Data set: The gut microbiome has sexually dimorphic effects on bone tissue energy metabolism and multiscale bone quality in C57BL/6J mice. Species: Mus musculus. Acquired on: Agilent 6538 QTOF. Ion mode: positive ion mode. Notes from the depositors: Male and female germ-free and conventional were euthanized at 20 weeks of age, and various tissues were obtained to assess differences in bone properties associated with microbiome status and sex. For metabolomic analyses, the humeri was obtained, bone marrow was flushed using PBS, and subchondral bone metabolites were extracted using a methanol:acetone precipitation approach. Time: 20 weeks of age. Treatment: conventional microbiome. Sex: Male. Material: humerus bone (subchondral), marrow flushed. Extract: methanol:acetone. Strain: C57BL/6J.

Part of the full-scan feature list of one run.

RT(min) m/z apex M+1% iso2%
2.23 203.046 8.1e4 - -
2.23 903.555 3.8e4 48 20
2.23 451.212 2.5e4 - -
2.23 136.045 2.5e4 - -
2.23 438.187 1.5e4 - -
2.23 277.118 1.4e4 - -
2.25 889.538 3.2e5 47 14
2.25 456.264 1.3e5 49 -
2.25 463.274 1.7e4 48 -
2.27 305.154 1.9e6 13 -
2.27 214.136 1.2e5 - -
2.30 233.056 2.4e4 - -
2.30 265.059 1.9e4 - -
2.30 104.990 1.8e4 - -
2.32 345.145 2.7e4 - -
2.34 977.593 4.2e4 58 17
2.34 137.106 2.5e4 - -
2.36 372.252 5.1e4 20 -
2.36 517.218 2.9e4 21 -
2.36 215.139 1.5e4 - -
2.39 495.231 2.2e4 29 -
2.41 107.965 6.3e4 - -
2.41 485.282 2.5e4 51 -
2.41 947.577 1.9e4 53 -
2.43 933.562 1.2e5 49 16
2.46 478.275 1.7e5 49 -
2.46 243.936 3.0e4 - -
2.48 349.176 2.5e6 - -
2.48 350.184 3.5e5 - -
2.48 949.537 1.5e4 - -
2.48 561.239 1.5e4 - -
2.50 351.180 6.3e4 12 -
2.50 135.001 5.2e4 - -
2.50 327.197 3.1e4 - -
2.52 123.088 5.7e5 - -
2.52 365.153 1.3e5 16 9
2.52 344.222 1.5e4 - -
2.55 226.948 4.9e4 - -
2.55 270.975 2.5e4 - -
2.55 529.310 1.8e4 50 -
2.55 453.157 1.5e4 - -
2.57 212.997 1.8e4 - -
2.57 158.959 1.7e4 - -
2.59 522.300 8.4e4 55 -
2.59 416.278 3.7e4 - -
2.59 234.976 2.9e4 - -
2.61 507.300 3.2e4 55 -
2.61 371.219 3.0e4 - -
2.61 497.812 1.9e4 84 -
2.61 539.262 1.7e4 - -
2.64 409.178 4.2e5 18 9
2.64 500.290 1.4e5 52 -
2.64 202.987 8.5e4 - -
2.64 388.249 5.5e4 22 -
2.64 508.280 3.0e4 - -
2.64 393.481 1.7e4 - -
2.64 508.774 1.6e4 56 -
2.66 181.007 2.2e5 6 -
2.66 449.021 1.6e4 - -
2.68 393.206 3.0e6 17 3
2.68 539.052 1.7e4 - -
2.68 629.086 1.4e4 - -
2.68 339.022 1.4e4 - -
2.71 471.069 3.6e4 - -
2.71 449.087 3.3e4 - -
2.71 761.129 1.8e4 - -
2.73 313.048 1.9e5 13 -
2.73 603.105 7.3e4 26 -
2.75 398.020 1.7e4 - -
2.77 688.084 1.8e4 - -
2.80 644.117 2.5e4 - -
2.80 196.982 1.7e4 - -
2.82 159.025 3.4e5 7 -
2.82 110.031 1.3e5 - -
2.82 119.032 1.1e5 - -
2.82 340.349 1.5e4 - -
2.82 583.285 1.5e4 - -
2.84 137.041 3.1e6 6 -
2.84 291.062 5.9e5 13 2
2.84 559.140 3.6e5 26 5
2.84 307.041 1.4e5 12 8
2.84 537.164 1.2e5 26 -
2.84 427.105 8.1e4 21 -
2.84 269.083 7.3e4 - -
2.84 415.250 3.5e4 - -
2.84 575.116 2.7e4 - -
2.84 619.078 2.2e4 - -
2.84 120.017 2.0e4 - -
2.84 597.098 2.0e4 - -
2.84 174.998 1.7e4 - -
2.84 140.103 1.4e4 - -
2.86 453.201 1.1e6 19 9
2.86 432.274 1.4e5 19 -
2.86 581.128 8.9e4 27 -
2.86 849.201 3.7e4 39 -
2.86 319.132 2.8e4 - -
2.89 530.287 3.3e4 58 -
2.89 437.590 1.7e4 - -
2.91 460.307 1.9e4 - -
2.93 437.227 3.2e6 18 3
2.93 437.445 2.8e4 - -
2.93 471.062 2.6e4 - -
2.96 230.245 1.6e4 - -
2.96 284.290 1.5e4 - -
3.05 329.018 3.8e4 - -
3.07 138.097 8.3e4 - -
3.07 508.272 1.3e4 - -
3.09 363.155 8.0e4 16 -
3.11 497.354 3.6e4 - -
3.11 244.072 3.0e4 - -
3.11 379.127 1.8e4 - -
3.11 124.152 1.4e4 - -
3.14 205.063 4.4e4 - -
3.14 544.313 4.3e4 63 -
3.14 552.302 3.3e4 56 -
3.14 482.383 1.8e4 - -
3.14 426.351 1.4e4 - -
3.16 481.253 2.9e6 20 4
3.16 497.230 1.3e6 22 10
3.16 476.299 8.1e4 26 -
3.16 130.155 2.7e4 - -
3.16 504.328 2.0e4 - -
3.16 481.536 1.9e4 - -
3.18 549.241 4.6e4 24 -
3.18 400.334 2.5e4 - -
3.18 503.235 1.5e4 - -
3.20 227.048 1.8e4 - -
3.25 449.021 3.4e4 17 -
3.27 407.182 1.1e5 18 -
3.27 423.154 2.7e4 - -
3.30 156.100 3.4e4 - -
3.34 541.251 8.1e5 24 11
3.34 103.952 2.3e5 - -
3.34 105.951 1.1e5 - -
3.34 593.263 7.0e4 26 -
3.34 520.323 4.1e4 28 -
3.34 226.948 3.6e4 - -
3.34 574.315 1.9e4 63 -
3.34 135.001 1.6e4 - -
3.34 525.572 1.3e4 - -
3.36 525.277 2.1e6 24 5
3.36 156.135 2.7e4 - -
3.36 566.325 2.7e4 60 -
3.36 451.205 2.4e4 - -
3.36 548.353 2.0e4 - -
3.36 142.119 1.3e4 - -
3.39 148.110 2.7e4 - -
3.39 216.918 2.7e4 - -
3.39 134.093 1.6e4 - -
3.39 525.548 1.4e4 - -
3.41 102.127 6.6e4 7 -
3.41 206.890 1.4e4 - -
3.45 541.259 2.3e5 - -
3.45 150.123 2.0e4 - -
3.45 453.164 1.4e4 28 -
3.45 162.123 1.4e4 - -
3.50 214.136 2.2e5 11 -
3.52 136.110 4.6e4 - -
3.52 108.077 2.8e4 - -
3.52 134.113 1.5e4 - -
3.55 192.155 1.1e5 11 -
3.55 174.143 6.2e4 - -
3.55 118.120 2.7e4 - -
3.57 120.101 2.9e5 6 -
3.57 102.088 2.5e5 6 -
3.57 160.127 1.1e5 10 -
3.57 101.058 1.6e4 - -
3.61 112.895 3.0e5 - -
3.61 114.891 1.4e5 - -
3.61 116.887 1.5e4 - -
3.64 320.712 1.3e4 - -
3.64 304.735 1.3e4 - -
3.68 569.309 2.2e5 27 6
3.70 585.277 4.5e5 26 12
3.73 204.118 3.8e4 - -
3.75 120.097 6.0e4 - -
3.77 104.413 2.6e4 - -
3.77 104.499 1.8e4 - -
3.79 104.104 1.1e7 5 -
3.79 104.452 2.2e4 - -
3.79 243.177 1.5e4 - -
3.79 104.559 1.4e4 - -
3.79 104.595 1.3e4 31 -
3.84 112.046 8.1e4 8 -
3.86 282.043 5.5e4 12 10
3.86 266.068 3.4e4 - -
3.89 200.064 3.4e4 - -
3.91 629.305 7.1e5 27 12
3.91 162.109 1.1e5 9 -
3.91 614.336 9.0e4 27 -
3.91 318.157 1.5e4 - -
3.93 206.170 7.4e4 11 -
3.95 250.196 6.6e4 16 -
4.02 170.028 7.9e4 - -
4.02 154.056 6.6e4 - -
4.02 136.045 5.4e4 - -
4.02 114.065 2.7e4 - -
4.02 304.116 2.0e4 - -
4.04 114.062 2.6e4 - -
4.04 263.143 2.0e4 - -
